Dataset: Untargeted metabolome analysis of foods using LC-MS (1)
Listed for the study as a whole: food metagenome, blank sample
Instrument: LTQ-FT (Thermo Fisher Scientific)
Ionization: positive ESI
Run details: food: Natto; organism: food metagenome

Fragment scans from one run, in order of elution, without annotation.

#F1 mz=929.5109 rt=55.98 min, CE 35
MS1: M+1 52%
509.2418 | 301
552.6921 | 265
580.6970 | 264
586.2994 | 467
599.2434 | 584
617.2609 | 310
673.5891 | 327
689.5186 | 483
701.4105 | 276
710.3155 | 354
712.0439 | 790
717.6373 | 302
718.6453 | 404
728.4392 | 400
747.3480 | 282
752.7866 | 263
763.4948 | 316
764.6276 | 679
780.6523 | 371
786.2875 | 432
788.4786 | 261
796.3828 | 367
797.4416 | 564
798.6135 | 522
799.3377 | 422
812.9580 | 380
814.4220 | 749
824.6097 | 263
845.7040 | 263
848.8219 | 975
863.6118 | 999
885.5693 | 386
910.9149 | 272
911.6851 | 676
914.7600 | 767
916.1686 | 299

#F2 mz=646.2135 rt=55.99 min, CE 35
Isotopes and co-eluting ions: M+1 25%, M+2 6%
214.0486 | 387
232.1186 | 135
271.1408 | 999
312.2049 | 40
313.2379 | 198
316.0265 | 50
330.0319 | 45
340.1393 | 511
358.0352 | 269
376.1809 | 442
379.2726 | 51
415.2980 | 46
480.3732 | 68
515.3210 | 41
592.3286 | 42
610.3101 | 216
628.1331 | 376

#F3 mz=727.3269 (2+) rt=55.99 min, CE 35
288.4074 | 185
432.2395 | 124
483.4568 | 239
488.3937 | 144
526.2110 | 130
579.5798 | 300
580.4612 | 999
581.4843 | 451
596.4484 | 158
597.3917 | 686
609.3560 | 177
611.2872 | 237
614.0119 | 157
633.4951 | 144
639.2184 | 189
646.5744 | 333
655.4518 | 206
662.4823 | 251
663.6455 | 195
683.7499 | 155
684.5613 | 127
706.1379 | 169
709.4293 | 547
710.2067 | 215
717.0708 | 153
852.6376 | 182
877.1704 | 211
932.2809 | 189
941.3056 | 122
957.8828 | 135
1007.0945 | 142
1008.0609 | 126
1175.2690 | 139
1210.5109 | 133
1278.8223 | 116
1290.4906 | 148

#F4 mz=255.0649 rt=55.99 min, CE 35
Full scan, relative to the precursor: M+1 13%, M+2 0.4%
136.9369 | 687
137.9289 | 54
145.0278 | 115
156.9593 | 52
165.1727 | 48
181.0597 | 50
185.1609 | 59
199.0391 | 999
200.1235 | 209
209.0190 | 74
211.0633 | 53
227.1123 | 739
228.2209 | 199
237.0683 | 233
238.0638 | 108

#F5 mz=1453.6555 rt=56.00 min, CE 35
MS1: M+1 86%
530.7629 | 152
593.5911 | 329
629.2649 | 284
695.4861 | 92
748.4562 | 126
754.9976 | 331
849.7577 | 422
989.2944 | 179
1034.4244 | 130
1198.1167 | 240
1222.9966 | 254
1257.8943 | 999
1269.7471 | 336
1353.4421 | 512
1362.9736 | 958
1394.0824 | 244

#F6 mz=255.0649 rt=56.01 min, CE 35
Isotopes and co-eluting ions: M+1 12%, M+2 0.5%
136.9585 | 473
138.0280 | 62
145.0403 | 88
157.0587 | 46
181.0853 | 39
185.0044 | 44
199.0383 | 768
200.1380 | 172
209.1286 | 55
211.1313 | 49
227.0691 | 539
228.1832 | 108
237.0236 | 245
238.1676 | 48
255.0645 | 999

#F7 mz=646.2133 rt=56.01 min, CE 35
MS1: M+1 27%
214.1096 | 397
232.1599 | 189
271.1340 | 999
313.1656 | 188
330.0099 | 51
339.6503 | 117
340.2653 | 399
358.2023 | 281
376.1558 | 570
379.2792 | 129
397.2596 | 47
515.3048 | 53
564.1813 | 44
592.1363 | 96
602.4579 | 48
610.1298 | 258
627.2605 | 56
628.1639 | 399

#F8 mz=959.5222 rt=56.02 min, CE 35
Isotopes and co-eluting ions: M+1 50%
426.2756 | 419
447.1459 | 209
497.7480 | 540
529.5883 | 363
586.5350 | 323
599.1533 | 322
620.4313 | 245
632.7654 | 250
647.6484 | 432
686.7476 | 438
687.9287 | 198
698.0132 | 404
699.9739 | 371
728.1461 | 218
736.2126 | 318
773.3154 | 377
774.3365 | 207
777.1644 | 745
792.2993 | 584
794.4644 | 412
797.5219 | 276
813.1010 | 436
828.3814 | 492
837.5981 | 410
844.3078 | 358
851.5718 | 192
865.6394 | 239
881.4444 | 604
884.5565 | 349
890.6175 | 286
892.1472 | 354
893.6738 | 231
900.0976 | 267
914.4794 | 369
926.1291 | 999
941.5767 | 361

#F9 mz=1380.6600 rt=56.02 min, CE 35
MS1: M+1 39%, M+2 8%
601.5512 | 493
666.1084 | 367
835.8557 | 649
853.4368 | 379
860.2651 | 406
866.3553 | 433
894.5883 | 361
914.1031 | 291
916.7590 | 302
917.5322 | 364
926.6764 | 432
930.1340 | 324
942.5532 | 677
1010.8101 | 311
1076.5017 | 773
1108.6093 | 353
1113.2318 | 262
1117.8169 | 576
1142.1907 | 540
1151.3243 | 440
1167.6959 | 649
1181.2346 | 335
1210.1428 | 399
1248.5664 | 999
1258.0258 | 326
1262.1188 | 319
1267.1007 | 545
1268.4177 | 654
1271.4069 | 329
1296.0496 | 692
1309.6052 | 258
1321.8181 | 584
1323.5442 | 446
1336.4092 | 733
1344.2488 | 353
1349.2981 | 392

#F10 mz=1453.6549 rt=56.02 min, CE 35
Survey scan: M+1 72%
612.2939 | 177
719.4526 | 239
772.6842 | 368
776.5984 | 402
844.5834 | 407
943.6405 | 236
952.7526 | 342
996.6261 | 184
1015.5325 | 245
1016.7305 | 175
1037.1869 | 277
1041.0812 | 211
1057.7931 | 224
1105.2831 | 280
1195.0684 | 235
1208.8688 | 182
1211.5618 | 369
1249.8384 | 279
1259.4495 | 376
1307.3895 | 233
1311.5292 | 184
1321.8314 | 175
1336.4111 | 167
1338.9028 | 195
1340.6318 | 176
1352.6467 | 297
1362.9766 | 320
1377.0291 | 776
1395.2395 | 561
1397.6213 | 628
1401.3932 | 320
1406.0804 | 999
1427.7709 | 505
1430.6588 | 164
1431.8099 | 926
1434.8817 | 570

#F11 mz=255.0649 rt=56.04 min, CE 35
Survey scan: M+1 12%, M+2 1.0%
136.9688 | 554
138.0168 | 55
144.9782 | 96
157.0912 | 40
165.0808 | 41
185.0210 | 56
199.0383 | 999
200.1089 | 194
209.0601 | 54
211.0777 | 52
227.0667 | 626
228.1603 | 136
237.1155 | 212
238.0752 | 69

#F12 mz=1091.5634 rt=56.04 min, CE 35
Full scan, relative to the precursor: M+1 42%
309.3179 | 466
579.1430 | 343
581.5730 | 349
583.2148 | 422
659.3842 | 240
667.5369 | 254
681.5091 | 247
688.4736 | 290
756.9233 | 416
762.7635 | 439
789.5951 | 366
810.6589 | 372
825.3232 | 244
847.4503 | 282
859.8696 | 882
887.5074 | 416
916.6028 | 245
925.8127 | 244
959.5409 | 252
965.6564 | 612
974.2129 | 610
982.1350 | 259
1004.7670 | 307
1005.7341 | 323
1019.1936 | 707
1020.4373 | 562
1040.1934 | 862
1045.4695 | 349
1047.3850 | 422
1052.5132 | 465
1053.1392 | 999
1056.8953 | 853
1058.6954 | 767
1062.5641 | 259
1072.8724 | 377
1073.7249 | 283

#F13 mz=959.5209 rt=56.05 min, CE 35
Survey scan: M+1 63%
334.3704 | 363
472.2401 | 273
554.2252 | 434
556.2629 | 267
587.6912 | 512
628.8393 | 315
664.6418 | 458
667.3286 | 380
694.2950 | 262
699.5563 | 559
701.4869 | 262
729.7180 | 243
777.3036 | 312
781.9423 | 914
790.2650 | 253
813.5302 | 779
816.4214 | 568
819.0493 | 904
828.4072 | 420
830.0402 | 265
830.7339 | 392
836.9251 | 436
842.3149 | 487
844.7640 | 315
845.4455 | 335
855.5673 | 461
871.5204 | 545
885.3260 | 759
888.8176 | 434
894.7890 | 691
910.3938 | 441
916.2313 | 298
916.9124 | 724
932.5655 | 302
938.0977 | 999
942.2485 | 616

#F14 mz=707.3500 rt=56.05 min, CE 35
245.0856 | 55
263.0981 | 851
264.1229 | 999
265.2041 | 571
266.2101 | 128
295.0733 | 121
296.0923 | 125
297.0044 | 78
397.1541 | 93
398.2469 | 64
399.2564 | 77
410.3551 | 351
411.2495 | 850
412.2673 | 885
413.3588 | 254
442.1481 | 109
443.3167 | 373
444.3263 | 317
445.2785 | 118
477.4120 | 68
512.3735 | 46
513.3624 | 49
540.2149 | 117
541.3140 | 283
542.3723 | 73
576.3511 | 91
688.4794 | 179
689.4722 | 99

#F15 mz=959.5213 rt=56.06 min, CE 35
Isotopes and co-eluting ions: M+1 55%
395.1605 | 277
607.5711 | 351
621.3810 | 235
625.8554 | 359
661.2975 | 333
664.8106 | 561
671.6049 | 242
676.0650 | 361
682.6662 | 465
684.3967 | 320
688.4241 | 318
695.4245 | 406
698.6365 | 279
724.4292 | 262
739.7261 | 918
782.6309 | 287
786.1823 | 337
795.6351 | 452
803.1583 | 241
811.6832 | 253
812.5253 | 536
814.3337 | 392
828.6622 | 390
838.3912 | 857
843.7205 | 618
846.4745 | 257
871.7409 | 999
885.6761 | 634
893.5602 | 451
901.0622 | 336
908.8221 | 827
915.3152 | 413
917.0757 | 234
936.2598 | 407
942.4927 | 602
951.8018 | 265

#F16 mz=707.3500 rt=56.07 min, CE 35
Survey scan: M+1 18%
263.1574 | 796
264.2235 | 878
265.2220 | 554
266.1331 | 109
294.8954 | 92
296.0517 | 95
297.1605 | 64
398.3200 | 67
399.2906 | 88
410.2797 | 349
411.2119 | 999
412.2346 | 570
413.0397 | 204
442.3931 | 92
443.2387 | 300
444.2271 | 335
445.3526 | 54
463.4399 | 41
540.1330 | 89
541.3051 | 165
542.2155 | 168
559.1547 | 79
623.4310 | 52
629.8024 | 69
641.8856 | 45
668.2308 | 46
688.3544 | 98
689.4233 | 294

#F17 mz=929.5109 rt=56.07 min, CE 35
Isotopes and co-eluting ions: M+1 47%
407.1890 | 203
423.4056 | 330
477.3677 | 239
523.3343 | 199
536.3432 | 243
634.8354 | 213
636.2202 | 392
640.3005 | 444
651.3588 | 188
666.4564 | 203
668.4814 | 518
687.6252 | 294
694.3337 | 189
700.9008 | 222
736.6243 | 217
748.4459 | 274
754.6280 | 291
765.4676 | 282
783.8301 | 214
798.6977 | 187
799.6655 | 999
800.8692 | 198
813.3992 | 380
815.5246 | 408
816.8331 | 251
843.8878 | 201
855.9368 | 301
864.7949 | 468
869.3570 | 232
885.4015 | 219
892.1420 | 466
893.0452 | 205
895.3697 | 593
911.7824 | 247
912.6497 | 445
913.3606 | 232

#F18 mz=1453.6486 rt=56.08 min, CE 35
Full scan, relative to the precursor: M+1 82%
470.5182 | 313
567.3391 | 235
705.2878 | 370
736.6346 | 302
810.4073 | 184
862.2130 | 739
957.8711 | 311
974.6721 | 317
980.3098 | 513
1014.4747 | 361
1040.6177 | 408
1047.7944 | 452
1059.4900 | 202
1060.1453 | 291
1085.6344 | 213
1115.2583 | 791
1127.5771 | 193
1149.4446 | 238
1190.7759 | 180
1220.9531 | 238
1221.7839 | 282
1222.7578 | 420
1245.4241 | 445
1270.4598 | 999
1285.7408 | 305
1317.6068 | 347
1321.0786 | 250
1321.9291 | 214
1337.4019 | 202
1387.9238 | 858
1391.4734 | 532
1404.6489 | 789
1409.7919 | 302
1412.1174 | 329
1436.6818 | 211
1438.8914 | 765

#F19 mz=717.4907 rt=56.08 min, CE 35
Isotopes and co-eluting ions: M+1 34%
326.1022 | 63
392.2663 | 56
411.3339 | 44
439.2155 | 159
440.3269 | 63
473.2237 | 238
474.2932 | 84
487.2332 | 65
488.3183 | 45
552.3322 | 103
558.3893 | 129
586.3417 | 999
587.4052 | 458
600.3298 | 127
601.3658 | 53
699.4452 | 155
700.5721 | 109

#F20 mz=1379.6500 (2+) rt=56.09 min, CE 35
1748.8040 | 83
1773.6290 | 49
1827.9104 | 63
1863.8676 | 203
1868.1774 | 79
1884.8109 | 207
1888.3987 | 64
1894.6056 | 281
1900.6794 | 129
1904.7330 | 124
1918.9164 | 301
1927.2885 | 40
1928.4592 | 41
1931.7804 | 329
1934.9094 | 68
1941.4760 | 85
1945.1219 | 73
1950.9529 | 49
1952.6022 | 97
1955.5730 | 325
1956.9324 | 149
1967.0457 | 81
1969.0819 | 55
1970.4406 | 221
1981.1466 | 43
1983.3333 | 49
1987.1091 | 76
1988.1864 | 240
1990.9869 | 40
1991.7942 | 234
1993.0759 | 53
1996.4249 | 999
1999.0299 | 492
1999.9176 | 97

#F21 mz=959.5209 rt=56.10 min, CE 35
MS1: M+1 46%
340.0907 | 441
383.3689 | 301
444.2005 | 280
521.4672 | 266
638.4090 | 320
700.4975 | 823
705.4282 | 211
711.6413 | 376
715.7443 | 407
725.4164 | 285
738.3738 | 429
741.5632 | 239
779.7128 | 220
782.0098 | 294
787.2970 | 217
795.5901 | 402
798.7347 | 445
828.0243 | 266
829.4877 | 390
841.5994 | 261
848.5342 | 350
861.1636 | 414
864.1041 | 223
868.2080 | 445
888.3170 | 491
889.5053 | 553
898.9599 | 602
901.2100 | 456
916.4926 | 950
919.7416 | 204
930.1240 | 288
932.9080 | 217
942.0403 | 490
942.7369 | 312
943.5450 | 189
945.9818 | 999

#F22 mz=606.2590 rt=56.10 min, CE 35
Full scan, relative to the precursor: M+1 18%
302.0547 | 59
433.2425 | 78
447.0645 | 88
475.0664 | 999
588.1902 | 131

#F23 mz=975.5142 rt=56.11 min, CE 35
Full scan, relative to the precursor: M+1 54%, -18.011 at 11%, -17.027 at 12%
688.0975 | 58
703.3206 | 46
731.3611 | 148
745.4144 | 101
799.4473 | 55
816.0085 | 90
816.6292 | 58
826.4023 | 158
844.4189 | 999
957.4263 | 150

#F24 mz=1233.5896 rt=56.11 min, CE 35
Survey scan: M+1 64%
543.5352 | 280
565.4575 | 255
585.4541 | 498
677.9745 | 409
697.4493 | 264
727.6312 | 592
730.1897 | 179
779.7947 | 451
803.4962 | 392
881.5967 | 308
889.4641 | 632
904.5753 | 438
923.5646 | 327
931.6713 | 269
945.1283 | 226
954.0573 | 357
958.6460 | 242
966.6605 | 397
970.8191 | 776
986.5388 | 263
994.3291 | 257
1005.4524 | 214
1051.6646 | 377
1074.1263 | 574
1100.8088 | 625
1113.3380 | 340
1124.3856 | 310
1125.0006 | 565
1148.5717 | 297
1160.8765 | 585
1193.0753 | 465
1213.9792 | 798
1214.6670 | 239
1215.5834 | 999
1216.8132 | 795
1219.3027 | 254

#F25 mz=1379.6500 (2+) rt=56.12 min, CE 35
1627.3800 | 137
1802.1882 | 179
1856.0046 | 595
1869.5321 | 129
1879.1960 | 100
1887.2374 | 999
1888.0507 | 237
1896.3519 | 156
1902.8898 | 200
1904.6979 | 97
1916.6984 | 504
1919.9705 | 492
1921.1635 | 155
1928.4879 | 143
1935.9954 | 187
1942.5870 | 301
1945.5123 | 212
1952.1561 | 148
1953.3334 | 100
1957.8469 | 99
1959.8107 | 121
1963.2050 | 301
1964.9797 | 135
1965.5997 | 93
1966.2609 | 238
1967.1658 | 947
1972.8762 | 539
1978.5824 | 836
1980.3531 | 115
1982.5970 | 273
1986.1486 | 379
1987.8870 | 99
1990.7297 | 828
1993.8112 | 135
1996.5287 | 235
1998.2906 | 178

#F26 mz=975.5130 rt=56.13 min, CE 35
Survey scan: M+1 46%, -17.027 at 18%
562.2293 | 47
600.3447 | 137
633.2118 | 44
688.2401 | 45
731.2589 | 106
742.3909 | 76
745.4085 | 166
816.2328 | 245
826.5082 | 144
844.4462 | 999
918.3151 | 181
939.7675 | 65
956.9885 | 87
958.6758 | 69

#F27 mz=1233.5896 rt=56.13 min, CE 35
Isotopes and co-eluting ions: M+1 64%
335.8859 | 170
442.1207 | 289
753.5692 | 228
774.0238 | 443
906.3811 | 137
982.4286 | 84
1013.6217 | 397
1030.6541 | 259
1036.1711 | 203
1074.8921 | 308
1117.8018 | 402
1136.9402 | 281
1145.8147 | 176
1173.9786 | 450
1189.7118 | 138
1197.4771 | 259
1214.9122 | 999
1217.1200 | 95

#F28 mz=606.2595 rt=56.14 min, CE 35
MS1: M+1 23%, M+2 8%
433.1855 | 79
447.1940 | 87
475.1122 | 999
588.2314 | 121

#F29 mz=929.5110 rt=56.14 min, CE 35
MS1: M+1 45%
559.1337 | 145
565.5049 | 137
572.7304 | 135
590.4835 | 111
605.1821 | 102
606.6593 | 127
640.7419 | 162
643.2095 | 100
668.5291 | 999
674.2932 | 91
688.6819 | 92
697.6937 | 137
700.1147 | 359
702.4217 | 127
708.4822 | 171
745.6832 | 114
747.2903 | 199
765.6848 | 185
782.7367 | 396
783.6557 | 140
796.1619 | 166
799.5027 | 382
814.7432 | 351
815.5837 | 338
858.2570 | 258
862.2691 | 228
872.8177 | 353
873.6053 | 207
876.2437 | 156
884.4127 | 195
885.3141 | 237
886.1218 | 128
895.4846 | 96
908.5210 | 182
912.4657 | 598
915.7885 | 159

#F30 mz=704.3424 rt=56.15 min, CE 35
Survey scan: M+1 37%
245.0697 | 54
263.1800 | 999
295.1201 | 136
397.2230 | 92
410.2944 | 992
442.2261 | 316
511.2671 | 42
539.3456 | 160
686.5025 | 86

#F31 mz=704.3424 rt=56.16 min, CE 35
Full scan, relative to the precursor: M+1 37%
245.0684 | 44
263.1373 | 999
264.2075 | 104
295.0042 | 134
397.2289 | 82
410.2209 | 940
411.2209 | 157
442.1416 | 306
443.2369 | 83
539.2841 | 141
686.2961 | 100

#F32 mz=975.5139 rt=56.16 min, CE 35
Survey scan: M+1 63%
600.3678 | 45
688.3132 | 45
713.3878 | 47
731.3550 | 187
745.4631 | 61
816.4542 | 129
826.5153 | 140
844.3690 | 999
946.0339 | 53
957.5396 | 175

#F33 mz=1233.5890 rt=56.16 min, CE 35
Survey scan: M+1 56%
518.5188 | 646
571.0843 | 328
635.5748 | 355
708.6866 | 718
721.2863 | 312
780.0551 | 996
800.6191 | 214
804.4240 | 850
809.6317 | 699
921.2992 | 373
957.8853 | 214
973.9312 | 152
1034.6750 | 644
1056.5476 | 251
1087.7230 | 152
1096.5417 | 970
1104.4832 | 444
1134.7892 | 999
1139.4191 | 840
1162.3660 | 483
1189.9254 | 885
1215.2129 | 337

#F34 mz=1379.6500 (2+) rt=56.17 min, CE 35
1862.3434 | 148
1904.7639 | 502
1914.6949 | 77
1918.5721 | 321
1936.1829 | 680
1944.6682 | 159
1946.3422 | 325
1949.2532 | 114
1958.8915 | 152
1964.3990 | 315
1965.4022 | 77
1973.3793 | 46
1975.2024 | 136
1978.9288 | 49
1980.4291 | 55
1984.9498 | 363
1988.8708 | 285
1993.7413 | 999
1996.9054 | 44

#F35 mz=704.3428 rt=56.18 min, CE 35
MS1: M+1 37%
245.1069 | 42
263.2328 | 984
295.1448 | 120
397.0587 | 85
410.3113 | 999
442.2509 | 285
539.3409 | 177
686.3700 | 122

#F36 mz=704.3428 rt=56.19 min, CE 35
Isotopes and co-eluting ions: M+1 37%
245.0741 | 41
263.1031 | 999
264.2132 | 137
295.1242 | 78
397.1674 | 82
410.2278 | 982
411.3124 | 229
442.1492 | 250
443.1534 | 125
539.2260 | 132
540.3192 | 56
686.4106 | 96
687.3591 | 43

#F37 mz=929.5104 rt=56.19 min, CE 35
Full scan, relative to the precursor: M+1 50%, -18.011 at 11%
384.9166 | 430
411.2351 | 286
425.2472 | 274
441.0209 | 220
453.8911 | 126
479.5354 | 224
491.0306 | 146
523.3577 | 439
528.2874 | 392
542.3945 | 196
580.4772 | 119
581.5552 | 147
590.3742 | 310
595.7084 | 265
634.3661 | 281
650.4244 | 287
668.2581 | 139
684.5464 | 161
707.7237 | 232
710.3043 | 263
716.3671 | 172
717.0909 | 241
737.3889 | 412
745.4415 | 670
765.9052 | 181
766.7004 | 250
768.2414 | 499
799.5977 | 476
802.6404 | 269
815.4184 | 256
850.9800 | 209
865.9595 | 771
871.0215 | 268
876.3047 | 304
901.9869 | 308
912.2342 | 999

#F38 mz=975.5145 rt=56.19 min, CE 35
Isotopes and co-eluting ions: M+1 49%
600.3414 | 66
601.3080 | 73
688.4310 | 42
689.3527 | 56
731.3196 | 103
732.1826 | 339
772.7466 | 71
816.8682 | 183
825.9822 | 48
827.3812 | 157
828.3743 | 43
844.3289 | 632
845.3703 | 999
921.4027 | 58
957.4566 | 125
958.2722 | 161

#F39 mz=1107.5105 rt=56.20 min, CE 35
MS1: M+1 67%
471.3372 | 116
558.8491 | 83
560.3866 | 118
588.6656 | 200
605.1960 | 158
626.5117 | 100
635.3389 | 88
719.7468 | 155
742.2208 | 115
751.4616 | 291
777.4486 | 225
801.0655 | 147
811.2981 | 88
820.8228 | 164
837.7097 | 128
858.2773 | 311
877.8911 | 149
920.1011 | 245
930.0380 | 91
932.3427 | 341
948.5476 | 313
958.0498 | 999
958.6796 | 223
962.6932 | 128
967.4993 | 126
974.8805 | 132
976.2186 | 309
985.0831 | 325
994.8745 | 187
1002.2434 | 319
1013.8043 | 108
1021.3029 | 114
1033.1265 | 389
1063.3883 | 107
1074.7855 | 376
1089.5164 | 922

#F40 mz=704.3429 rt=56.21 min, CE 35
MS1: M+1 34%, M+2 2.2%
244.9954 | 50
263.1150 | 954
295.1317 | 130
397.3182 | 121
410.2629 | 999
442.2060 | 300
511.3496 | 49
539.3195 | 148
686.1837 | 153
